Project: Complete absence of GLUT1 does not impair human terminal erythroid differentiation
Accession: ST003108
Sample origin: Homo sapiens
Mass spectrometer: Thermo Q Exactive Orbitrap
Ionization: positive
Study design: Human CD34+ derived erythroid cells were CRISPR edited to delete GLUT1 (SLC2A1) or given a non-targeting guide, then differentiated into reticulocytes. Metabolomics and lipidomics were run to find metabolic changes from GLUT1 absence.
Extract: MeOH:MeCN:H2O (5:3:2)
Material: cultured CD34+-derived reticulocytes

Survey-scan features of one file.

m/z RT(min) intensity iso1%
133.9747 1.72 2.2e4 -
159.0837 1.73 2.2e5 -
97.0654 1.73 1.7e5 -
253.1646 1.73 1.5e5 -
308.0907 1.73 1.4e5 -
144.0656 1.73 1.0e5 -
97.5149 1.73 6.8e4 -
110.5220 1.73 6.1e4 -
166.0501 1.74 2.4e5 -
138.0551 1.74 1.7e5 -
198.0762 1.74 1.0e5 -
520.2326 1.74 7.1e4 -
297.1909 1.74 2.1e5 -
658.7420 1.74 1.6e5 -
658.6545 1.74 1.6e5 -
688.5475 1.74 1.6e5 -
658.6112 1.74 1.4e5 -
688.4114 1.74 1.2e5 -
688.4565 1.74 1.1e5 -
688.6848 1.74 9.4e4 -
721.3837 1.74 9.2e4 -
245.0922 1.74 7.9e4 -
684.2801 1.74 7.2e4 -
267.1802 1.74 4.5e4 -
584.3565 1.74 4.4e4 -
436.2115 1.75 2.2e5 -
757.3012 1.75 1.6e5 -
684.5821 1.75 1.6e5 -
478.2221 1.75 1.5e5 -
684.6823 1.75 1.5e5 -
721.2881 1.75 1.4e5 -
462.1906 1.75 1.1e5 -
760.4237 1.75 1.0e5 -
721.2398 1.75 9.9e4 -
760.5348 1.75 9.8e4 -
684.3818 1.75 9.8e4 -
757.3517 1.75 9.6e4 -
757.4535 1.75 9.1e4 -
757.4007 1.75 9.0e4 -
721.1914 1.75 8.9e4 -
